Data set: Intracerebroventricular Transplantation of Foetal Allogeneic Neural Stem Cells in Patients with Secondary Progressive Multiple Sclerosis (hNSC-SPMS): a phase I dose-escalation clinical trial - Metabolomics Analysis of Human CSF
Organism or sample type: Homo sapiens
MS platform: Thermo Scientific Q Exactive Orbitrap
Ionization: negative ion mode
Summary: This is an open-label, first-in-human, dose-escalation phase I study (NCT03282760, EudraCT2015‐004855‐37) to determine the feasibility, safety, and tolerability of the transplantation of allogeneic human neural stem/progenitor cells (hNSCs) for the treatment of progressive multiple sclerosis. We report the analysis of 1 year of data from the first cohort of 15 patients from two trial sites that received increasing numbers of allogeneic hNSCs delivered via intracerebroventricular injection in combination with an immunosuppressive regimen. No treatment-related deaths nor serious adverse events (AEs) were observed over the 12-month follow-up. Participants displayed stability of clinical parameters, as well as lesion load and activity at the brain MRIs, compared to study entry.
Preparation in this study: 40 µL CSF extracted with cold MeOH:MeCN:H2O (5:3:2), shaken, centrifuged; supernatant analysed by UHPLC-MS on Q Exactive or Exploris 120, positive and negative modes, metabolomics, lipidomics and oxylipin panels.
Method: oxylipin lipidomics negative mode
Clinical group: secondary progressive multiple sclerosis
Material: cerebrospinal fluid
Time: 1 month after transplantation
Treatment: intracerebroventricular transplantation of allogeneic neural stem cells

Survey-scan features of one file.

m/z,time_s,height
212.094,111,2.5e4
327.922,111,2.1e4
164.082,112,1.9e5
131.035,112,1.7e5
159.067,112,1.4e5
133.051,112,1.2e5
147.067,112,1.2e5
171.067,112,1.1e5
203.093,112,1.1e5
157.051,112,1.1e5
190.098,112,9.8e4
144.056,112,8.7e4
186.078,112,5.9e4
156.056,112,5.8e4
179.101,112,5.4e4
161.082,112,4.4e4
226.007,112,3.2e4
242.105,112,3.1e4
118.931,112,3.1e4
218.104,112,3.0e4
174.077,112,2.6e4
117.045,112,2.5e4
258.136,112,2.4e4
270.136,112,1.9e4
127.087,112,2.1e5
225.007,112,2.0e5
217.109,112,1.1e5
119.060,112,5.8e4
215.009,112,3.9e4
213.077,112,3.4e4
165.055,112,2.7e4
229.109,113,7.3e4
185.082,113,5.4e4
198.078,113,4.6e4
193.109,113,3.9e4
184.062,113,2.7e4
160.087,113,2.3e4
147.029,113,2.3e4
176.082,113,1.1e5
205.109,113,1.0e5
191.093,113,1.0e5
136.893,113,4.4e4
176.092,113,4.3e4
179.093,113,3.8e4
140.058,113,3.0e4
174.863,113,2.9e4
173.071,113,2.0e4
165.077,113,4.1e4
194.924,113,3.9e4
232.120,113,3.9e4
135.066,113,3.1e4
256.120,113,2.8e4
231.125,114,4.3e4
255.088,114,2.3e4
263.152,114,2.2e4
246.136,114,2.0e4
215.093,114,7.0e4
191.947,114,4.6e4
190.949,114,2.6e4
224.140,114,1.9e4
219.125,115,3.9e4
175.861,115,2.4e4
243.018,116,6.0e4
275.151,116,2.6e4
157.086,116,1.7e5
114.933,116,9.8e4
225.074,116,3.3e4
184.915,116,2.1e4
103.014,116,1.9e4
200.129,117,5.8e4
174.886,117,2.5e4
152.967,117,2.1e4
118.926,117,8.6e4
132.922,117,7.0e4
261.135,118,4.5e4
322.887,118,2.1e4
387.166,118,2.0e4
127.039,119,3.6e4
226.966,119,2.2e4
136.909,120,2.1e4
345.156,121,6.1e4
155.107,121,4.0e4
127.075,121,2.0e4
199.097,122,6.0e4
114.074,122,2.0e4
216.853,122,4.5e4
165.019,122,4.8e4
273.098,123,4.1e4
209.129,123,2.3e4
288.089,123,2.2e4
323.885,123,2.6e4
171.946,124,2.2e4
143.034,124,2.1e4
243.087,124,2.0e4
297.134,124,5.8e4
343.140,124,4.9e4
333.963,125,2.2e4
224.093,125,2.7e4
732.177,125,2.2e4
256.156,126,2.0e4
276.078,126,2.2e4
186.113,126,5.1e4
357.240,126,3.4e4
144.044,126,2.6e4
195.063,126,1.9e4
169.086,127,3.4e4
226.997,127,3.0e4
543.282,127,2.6e4
255.124,128,3.3e4
197.082,128,2.4e4
269.103,128,2.1e4
355.987,129,6.8e4
307.968,129,3.4e4
258.171,129,2.4e4
220.975,129,9.1e4
254.937,129,5.9e4
278.994,129,5.7e4
281.968,129,5.7e4
307.932,129,4.5e4
419.977,129,4.1e4
329.161,129,2.7e4
272.974,129,2.6e4
335.888,129,2.6e4
313.129,129,2.5e4
256.933,129,2.2e4
279.031,129,2.2e4
357.156,129,2.1e4
199.022,129,2.0e4
325.129,129,1.9e4
212.129,129,1.9e4
264.966,130,2.8e5
255.011,130,2.3e5
211.046,130,1.8e5
307.948,130,1.6e5
431.961,130,1.3e5
281.010,130,1.3e5
166.043,130,1.1e5
382.005,130,8.4e4
243.124,130,8.3e4
247.963,130,7.8e4
118.926,130,7.7e4
267.964,130,7.2e4
451.988,130,6.5e4
223.974,130,6.5e4
227.016,130,6.1e4
375.053,130,5.0e4
355.047,130,4.5e4
304.933,130,4.2e4
265.965,130,3.1e4
327.145,130,2.7e4
312.934,130,2.6e4
305.969,130,2.4e4
427.990,130,2.3e4
421.974,130,2.3e4
125.060,130,2.1e4
381.026,130,2.1e4
148.949,130,2.0e4
301.129,130,2.0e4
299.935,130,1.1e5
310.931,130,9.3e4
253.015,130,7.5e4
310.963,130,6.0e4
227.092,130,5.7e4
308.930,130,5.6e4
271.119,130,3.9e4
407.984,130,3.8e4
326.925,130,3.1e4
499.949,130,3.0e4
151.039,130,3.0e4
168.988,130,2.8e4
315.145,130,2.8e4
306.931,130,2.7e4
291.903,130,2.6e4
229.011,130,2.5e4
149.060,130,2.2e4
339.145,130,1.9e4
307.984,130,1.0e5
359.946,130,4.9e4
299.150,130,3.7e4
289.906,130,3.3e4
322.000,130,2.4e4
256.236,130,2.0e4
541.266,131,1.2e5
301.932,131,4.6e4
137.023,131,3.0e4
269.140,131,2.7e4
223.375,131,2.3e4
287.151,131,2.3e4
183.102,131,3.8e4
311.960,131,3.1e4
285.135,131,3.1e4
349.917,131,2.2e4
255.197,132,3.3e4
225.113,132,3.8e4
422.071,132,2.0e4
127.039,133,3.2e4
185.100,133,2.6e4
348.034,133,2.1e4
213.113,133,6.5e4
211.097,133,5.6e4
